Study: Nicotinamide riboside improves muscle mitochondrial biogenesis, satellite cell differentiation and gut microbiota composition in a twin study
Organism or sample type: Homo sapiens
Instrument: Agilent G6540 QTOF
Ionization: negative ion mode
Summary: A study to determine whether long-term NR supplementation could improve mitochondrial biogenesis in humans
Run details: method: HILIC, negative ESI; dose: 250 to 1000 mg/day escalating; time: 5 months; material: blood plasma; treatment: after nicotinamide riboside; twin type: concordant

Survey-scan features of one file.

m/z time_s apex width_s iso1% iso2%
392.982 139 9.8e2 5 - -
609.004 139 9.7e2 10 - -
592.999 139 8.6e2 19 - -
616.998 139 8.5e2 22 - -
676.999 139 8.4e2 15 - -
734.996 139 8.3e2 5 - -
370.995 140 1.2e3 31 - -
384.996 140 1.0e3 5 - -
580.990 140 9.9e2 13 - -
524.995 140 9.4e2 24 - -
648.999 140 9.2e2 41 - -
704.999 140 8.8e2 31 - -
785.007 140 8.5e2 15 - -
378.996 140 8.1e2 24 - -
372.992 141 9.7e2 17 - -
707.006 141 8.9e2 35 - -
119.036 141 8.7e2 32 - -
306.994 141 8.2e2 10 - -
500.997 141 1.1e3 26 - -
485.003 141 8.7e2 3 - -
594.998 141 8.6e2 18 - -
694.995 141 8.4e2 12 - -
645.005 141 8.4e2 7 - -
781.008 141 8.1e2 10 - -
549.000 142 9.0e2 7 - -
476.994 142 8.9e2 10 - -
428.993 142 8.6e2 7 - -
334.994 142 8.5e2 13 - -
236.980 142 8.1e2 32 - -
344.992 142 1.0e3 18 - -
747.011 142 8.8e2 5 - -
364.998 142 8.7e2 6 - -
557.007 142 8.4e2 7 - -
420.996 143 8.7e2 16 - -
452.992 144 1.1e3 18 - -
438.997 144 9.7e2 7 - -
822.998 144 8.2e2 16 - -
366.987 144 1.1e3 6 - -
430.996 144 1.0e3 43 - -
565.000 144 1.0e3 21 - -
474.999 144 8.7e2 15 - -
626.999 144 8.6e2 19 - -
552.990 144 8.2e2 4 - -
599.005 144 8.1e2 3 - -
368.988 145 1.2e3 10 - -
502.998 145 1.1e3 40 - -
717.003 145 1.0e3 14 - -
753.002 145 1.0e3 15 - -
417.002 145 9.1e2 14 - -
442.990 145 9.1e2 7 - -
576.993 145 8.0e2 7 - -
436.998 145 1.1e3 29 - -
472.999 145 9.7e2 12 - -
538.993 146 1.0e3 11 - -
673.000 146 9.1e2 19 - -
372.997 146 8.9e2 6 - -
320.996 146 8.7e2 7 - -
558.991 147 1.1e3 10 - -
520.999 147 8.9e2 11 - -
415.002 147 8.7e2 6 - -
652.997 147 8.5e2 8 - -
608.991 147 8.2e2 4 - -
312.993 147 9.5e2 35 - -
560.996 147 9.5e2 19 - -
396.991 147 8.9e2 7 - -
647.003 147 8.6e2 26 - -
755.000 147 8.3e2 14 - -
680.999 147 8.0e2 12 - -
488.995 148 1.1e3 22 - -
692.998 148 8.9e2 30 - -
825.006 148 8.5e2 28 - -
642.999 148 8.4e2 13 - -
280.987 148 8.2e2 7 - -
384.995 148 1.1e3 8 - -
380.994 148 1.1e3 19 - -
485.000 148 1.0e3 4 - -
432.994 148 9.8e2 4 - -
587.007 148 9.4e2 6 - -
388.996 148 9.3e2 16 - -
342.988 148 8.7e2 7 - -
292.988 149 1.1e3 7 - -
577.003 149 1.1e3 17 - -
294.981 149 1.0e3 6 - -
556.991 149 9.6e2 18 - -
704.996 149 9.6e2 5 - -
637.001 149 9.4e2 34 - -
483.002 149 9.2e2 3 - -
682.999 149 9.2e2 41 - -
588.994 149 8.7e2 10 - -
492.998 149 8.4e2 26 - -
670.997 149 8.1e2 17 - -
725.000 149 8.0e2 30 - -
396.995 150 1.3e3 33 - -
314.991 150 1.2e3 23 - -
470.994 150 1.1e3 37 - -
424.990 150 1.1e3 16 - -
574.999 150 1.0e3 18 - -
620.993 150 1.0e3 7 - -
650.995 150 1.0e3 16 - -
562.997 150 9.8e2 31 - -
613.001 150 9.8e2 10 - -
579.004 150 9.3e2 12 - -
474.991 150 8.7e2 6 - -
689.004 150 8.6e2 5 - -
639.002 150 8.5e2 6 - -
494.988 150 8.5e2 4 - -
803.003 150 8.4e2 20 - -
476.983 150 8.2e2 7 - -
308.997 150 1.1e3 19 - -
450.991 150 1.1e3 6 - -
504.998 150 1.1e3 31 - -
416.996 150 1.1e3 65 - -
201.035 150 1.1e3 5 - -
619.000 150 1.0e3 49 - -
420.997 150 1.0e3 10 - -
566.999 150 1.0e3 42 - -
693.005 150 9.8e2 5 - -
468.993 150 9.7e2 13 - -
669.002 150 9.4e2 24 - -
447.004 150 9.3e2 8 - -
651.003 150 9.0e2 10 - -
679.001 150 9.0e2 23 - -
426.987 150 8.9e2 15 - -
740.998 150 8.6e2 22 - -
701.001 150 8.6e2 29 - -
118.993 150 8.5e2 36 - -
747.002 150 8.3e2 46 - -
782.992 150 8.1e2 15 - -
306.997 151 1.3e3 22 - -
580.998 151 1.2e3 18 - -
300.992 151 1.2e3 9 - -
486.998 151 1.1e3 46 - -
537.000 151 1.1e3 8 - -
382.995 151 1.1e3 17 - -
250.991 151 1.1e3 5 - -
534.999 151 1.1e3 31 - -
364.994 151 1.0e3 6 - -
731.003 151 1.0e3 45 - -
550.992 151 1.0e3 10 - -
496.998 151 9.9e2 18 - -
663.001 151 9.8e2 36 - -
340.997 151 9.7e2 4 - -
795.004 151 9.6e2 19 - -
428.998 151 9.5e2 7 - -
330.998 151 9.4e2 13 - -
582.992 151 9.1e2 12 - -
617.002 151 8.9e2 23 - -
719.002 151 8.7e2 45 - -
745.003 151 8.4e2 26 - -
414.994 151 8.1e2 6 - -
624.998 151 8.0e2 47 - -
723.001 151 8.0e2 7 - -
412.996 152 1.2e3 6 - -
400.996 152 1.1e3 9 - -
518.997 152 1.0e3 9 - -
550.999 152 1.0e3 42 - -
652.999 152 1.0e3 12 - -
516.996 152 1.0e3 26 - -
546.999 152 1.0e3 26 - -
548.996 152 1.0e3 15 - -
595.005 152 9.8e2 7 - -
799.003 152 9.6e2 15 - -
528.997 152 9.6e2 46 - -
272.998 152 9.3e2 11 - -
348.994 152 9.3e2 17 - -
460.994 152 8.9e2 23 - -
526.998 152 8.9e2 10 - -
320.994 152 8.8e2 6 - -
362.995 152 8.6e2 5 - -
462.995 152 8.5e2 18 - -
600.998 152 8.4e2 11 - -
446.994 152 8.2e2 26 - -
476.992 152 1.2e3 15 - -
633.006 152 1.1e3 6 - -
296.997 152 1.0e3 21 - -
711.003 152 9.0e2 24 - -
644.995 152 8.7e2 21 - -
567.002 153 1.1e3 18 - -
749.003 153 9.4e2 28 - -
615.000 153 9.3e2 24 - -
262.995 153 8.9e2 5 - -
678.997 153 8.9e2 7 - -
713.001 153 8.4e2 39 - -
602.997 153 8.1e2 5 - -
434.995 153 1.2e3 25 - -
300.995 153 9.8e2 6 - -
729.001 153 9.7e2 16 - -
386.990 153 9.7e2 37 - -
715.001 153 8.7e2 22 - -
861.004 153 8.7e2 48 - -
454.997 154 1.1e3 10 - -
597.005 154 9.7e2 6 - -
612.993 154 9.0e2 3 - -
694.995 154 9.0e2 10 - -
758.997 154 8.8e2 12 - -
398.995 154 8.8e2 13 - -
562.991 155 9.6e2 5 - -
634.998 155 9.2e2 54 - -
605.000 155 9.2e2 17 - -
521.004 155 9.1e2 12 - -
